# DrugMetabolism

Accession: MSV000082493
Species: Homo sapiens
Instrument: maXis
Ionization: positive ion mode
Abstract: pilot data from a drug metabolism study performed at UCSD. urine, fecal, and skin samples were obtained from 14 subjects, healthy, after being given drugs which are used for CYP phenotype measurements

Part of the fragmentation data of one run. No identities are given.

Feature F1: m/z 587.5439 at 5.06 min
(587.551,1000);
(573.494,89);
(565.075,82);
(552.340,112);
(549.302,79);
(533.318,89);
(533.271,92);
(521.286,112);
(511.356,105);
(501.390,109);
(419.171,82);
(360.256,112);
(353.207,161);
(343.223,155);
(332.767,109);
(323.188,178);
(299.144,201);
(275.125,86)

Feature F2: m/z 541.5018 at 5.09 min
(541.497,1000);
(539.339,56);
(525.384,49);
(524.490,112);
(519.256,82);
(510.334,58);
(505.044,58);
(468.383,53);
(459.403,75);
(457.377,88);
(423.107,47);
(361.257,60);
(293.279,58);
(274.178,47);
(265.093,54);
(135.114,53);
(124.103,60);
(95.082,67)

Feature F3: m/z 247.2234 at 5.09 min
(221.146,80);
(212.144,196);
(189.113,83);
(182.112,122);
(125.085,88);
(124.084,1000)

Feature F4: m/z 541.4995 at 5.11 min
(541.497,1000);
(539.380,89);
(539.323,100);
(509.292,124);
(505.283,180);
(486.112,100);
(481.185,186);
(413.220,97);
(389.309,124);
(365.200,86);
(360.281,89);
(345.234,121);
(331.297,112);
(269.155,112);
(265.229,106);
(260.214,86);
(181.124,94);
(164.972,115)

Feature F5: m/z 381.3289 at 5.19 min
(381.330,1000);
(379.337,57);
(379.245,79);
(379.164,52);
(368.281,84);
(364.311,69);
(351.297,92);
(322.814,65);
(311.190,74);
(303.026,57);
(282.170,62);
(280.840,52);
(170.996,84);
(149.015,124);
(121.100,79)

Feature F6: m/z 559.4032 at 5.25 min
(559.399,1000);
(557.382,361);
(557.312,139);
(556.449,143);
(556.359,150);
(518.091,121);
(502.325,121);
(409.383,168);
(386.976,118);
(385.245,136);
(337.241,243);
(337.206,132);
(284.863,107);
(251.124,161);
(189.163,107);
(149.133,125);
(137.126,143);
(123.123,139)

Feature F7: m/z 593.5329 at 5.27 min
(593.531,1000);
(591.312,120);
(577.521,195);
(576.528,237);
(575.526,102);
(427.359,102);
(423.365,111);
(423.156,111);
(386.039,96);
(382.242,87);
(357.182,96);
(341.252,114);
(263.107,105);
(246.232,111);
(237.053,99);
(200.033,105);
(167.108,102);
(162.131,87)

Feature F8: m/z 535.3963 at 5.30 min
(535.394,1000);
(533.384,437);
(533.313,127);
(521.411,220);
(405.328,107);
(367.269,101);
(340.247,276);
(339.247,828);
(305.252,130);
(256.210,96);
(236.083,99);
(232.062,96);
(203.141,113);
(173.130,138);
(173.093,104);
(141.128,172);
(121.102,208);
(111.046,121)

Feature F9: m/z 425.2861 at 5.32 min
(425.284,1000);
(389.345,55);
(379.350,66);
(355.826,75);
(313.267,104);
(301.208,71);
(282.883,53);
(269.127,55);
(265.259,100);
(252.878,64);
(211.089,82);
(208.114,62);
(195.103,84);
(177.109,91);
(147.112,80);
(137.006,71);
(107.083,75);
(82.943,66)

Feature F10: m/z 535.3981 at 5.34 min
(535.396,1000);
(533.371,205);
(533.307,112);
(519.406,172);
(503.407,232);
(502.306,93);
(499.385,101);
(483.303,104);
(408.020,107);
(376.263,93);
(373.284,131);
(339.250,287);
(224.158,93);
(205.155,93);
(193.116,107);
(189.161,93);
(140.150,96);
(137.090,104)

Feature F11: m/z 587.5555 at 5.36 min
(584.408,854);
(560.608,545);
(559.377,709);
(555.446,527);
(520.121,1000);
(503.324,618);
(472.385,545);
(377.207,654);
(337.231,836);
(315.237,781);
(299.131,582);
(287.190,563);
(277.209,563);
(253.116,618);
(220.016,600);
(201.160,727);
(187.147,545);
(177.092,745)

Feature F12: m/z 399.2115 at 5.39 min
(399.208,1000);
(397.321,65);
(380.311,114);
(378.001,130);
(370.076,71);
(344.106,94);
(341.317,91);
(338.161,84);
(321.210,84);
(269.993,88);
(259.063,110);
(233.989,88);
(211.112,71);
(197.205,117);
(181.078,107);
(179.134,84);
(144.064,110);
(140.895,62)

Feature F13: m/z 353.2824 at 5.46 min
(353.279,1000);
(332.302,83);
(331.300,401);
(313.288,83);
(306.284,27);
(259.098,33);
(213.046,28);
(191.142,29);
(189.020,29);
(131.086,77);
(124.090,28);
(123.114,58);
(113.076,50);
(111.061,68);
(101.036,26);
(97.031,46);
(87.023,26);
(75.025,26)

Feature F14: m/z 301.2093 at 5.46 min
(301.208,1000);
(299.179,60);
(276.259,57);
(268.025,38);
(258.247,126);
(257.247,88);
(255.188,51);
(254.178,37);
(242.184,45);
(216.909,36);
(187.220,48);
(178.166,54);
(121.098,61);
(83.085,34)

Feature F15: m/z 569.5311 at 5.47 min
(569.533,1000);
(567.372,30);
(567.015,32);
(566.565,82);
(566.462,25);
(566.370,30);
(552.526,40);
(551.516,108);
(535.320,29);
(408.315,32);
(407.321,44);
(391.357,26);
(375.368,26);
(335.259,26);
(317.247,40);
(311.308,45);
(300.307,55);
(283.288,34)

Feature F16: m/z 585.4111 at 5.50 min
(585.409,463);
(583.395,127);
(583.289,143);
(582.297,179);
(565.421,111);
(559.004,140);
(505.282,111);
(503.390,127);
(363.230,153);
(362.238,124);
(361.231,1000);
(327.238,107);
(305.163,107);
(287.147,137);
(269.141,107);
(184.893,114);
(184.845,111);
(137.127,121)

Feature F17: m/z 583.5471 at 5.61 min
(583.544,1000);
(581.362,183);
(548.332,84);
(503.278,87);
(377.329,87);
(361.254,158);
(361.229,158);
(353.273,82);
(343.762,90);
(331.276,101);
(325.904,106);
(315.243,114);
(299.139,98);
(281.242,95);
(281.214,117);
(253.109,82);
(215.126,84);
(163.061,112)

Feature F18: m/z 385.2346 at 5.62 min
(385.232,1000);
(383.445,82);
(383.312,63);
(383.193,70);
(371.309,82);
(369.349,85);
(339.346,39);
(338.340,114);
(288.129,72);
(242.837,39);
(201.164,68);
(124.012,65);
(82.943,72);
(80.948,51)

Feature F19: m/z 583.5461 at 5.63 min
(583.548,1000);
(567.547,115);
(537.296,125);
(523.477,101);
(471.341,125);
(366.322,108);
(362.241,101);
(360.213,101);
(352.220,101);
(331.278,115);
(315.227,195);
(296.787,94);
(225.106,141);
(190.895,145);
(164.920,145);
(149.092,115);
(95.085,148);
(91.972,98)

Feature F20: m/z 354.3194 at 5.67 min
(354.323,346);
(349.315,107);
(339.201,102);
(333.313,146);
(332.305,298);
(331.301,1000);
(314.294,98);
(313.296,295);
(313.039,129);
(295.278,90);
(149.078,110);
(139.078,93);
(135.081,171);
(131.086,212);
(129.068,115);
(103.054,88);
(100.059,107);
(79.019,105)

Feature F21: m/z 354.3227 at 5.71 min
(354.319,211);
(332.310,190);
(331.302,1000);
(313.295,172);
(295.287,109);
(285.259,107);
(267.260,115);
(267.156,120);
(259.846,86);
(258.838,109);
(213.200,112);
(177.904,89);
(169.146,96);
(147.080,289);
(127.094,96);
(113.077,260);
(97.102,91);
(75.018,107)

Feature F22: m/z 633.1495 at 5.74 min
(633.152,1000);
(631.525,24);
(631.490,34);
(631.457,45);
(630.412,38);
(593.442,25);
(592.792,29);
(432.086,24);
(373.089,84);
(371.100,46);
(358.065,33);
(357.066,84);
(355.066,33);
(353.229,40);
(299.066,36);
(224.062,50);
(136.041,27);
(130.155,24)

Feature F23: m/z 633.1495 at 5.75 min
(633.151,1000);
(630.862,13);
(624.047,13);
(445.128,14);
(373.098,67);
(372.102,32);
(371.100,17);
(358.062,16);
(357.067,54);
(356.067,17);
(355.072,30);
(301.056,15);
(300.061,17);
(299.085,26);
(287.006,12);
(285.016,20);
(281.045,12);
(227.042,23)

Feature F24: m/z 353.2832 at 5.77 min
(353.281,1000);
(351.260,22);
(351.205,22);
(349.303,26);
(331.305,138);
(318.319,28);
(310.060,20);
(288.717,19);
(269.161,18);
(225.014,17);
(147.075,36);
(138.072,24);
(135.117,28);
(131.088,17);
(101.074,27);
(84.051,26);
(77.004,26);
(75.027,28)

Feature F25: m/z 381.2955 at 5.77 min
(381.297,1000);
(379.307,28);
(376.872,22);
(365.296,25);
(361.906,15);
(359.201,25);
(339.208,32);
(338.336,25);
(324.326,29);
(267.057,22);
(246.753,31);
(227.071,26);
(223.097,25);
(217.187,21);
(193.161,24);
(141.022,17);
(131.159,25);
(109.095,55)

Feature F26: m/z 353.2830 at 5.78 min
(353.279,1000);
(351.237,30);
(348.064,28);
(333.294,29);
(331.299,148);
(313.299,56);
(295.285,23);
(227.214,37);
(225.106,23);
(219.179,23);
(209.076,25);
(182.097,27);
(131.086,23);
(129.134,24);
(127.052,47);
(113.073,52);
(77.002,31);
(75.028,35)

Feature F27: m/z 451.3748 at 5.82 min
(451.376,1000);
(449.364,113);
(435.393,171);
(433.219,113);
(427.747,110);
(417.016,94);
(405.378,97);
(360.320,110);
(349.000,113);
(341.394,106);
(333.271,97);
(291.152,148);
(273.960,100);
(264.237,97);
(196.864,106);
(163.069,94);
(137.057,110);
(81.067,106)

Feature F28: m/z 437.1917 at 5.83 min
(437.195,1000);
(435.297,79);
(418.328,55);
(399.245,53);
(349.231,53);
(314.178,94);
(307.274,74);
(303.828,60);
(298.919,64);
(291.265,83);
(285.120,57);
(275.183,77);
(224.063,74);
(221.116,62);
(203.044,62);
(191.120,49);
(175.103,72);
(117.963,87)

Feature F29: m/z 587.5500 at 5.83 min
(587.548,265);
(585.265,64);
(584.249,53);
(300.139,264);
(299.137,1000);
(286.126,37)

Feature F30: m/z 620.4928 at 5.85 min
(620.496,212);
(618.483,440);
(617.473,1000);
(617.384,57);
(558.011,56);
(541.008,32);
(540.005,162);
(477.987,49);
(475.993,48);
(413.974,52);
(340.252,43);
(339.253,117);
(337.228,136);
(331.950,45);
(309.951,40);
(227.923,43)
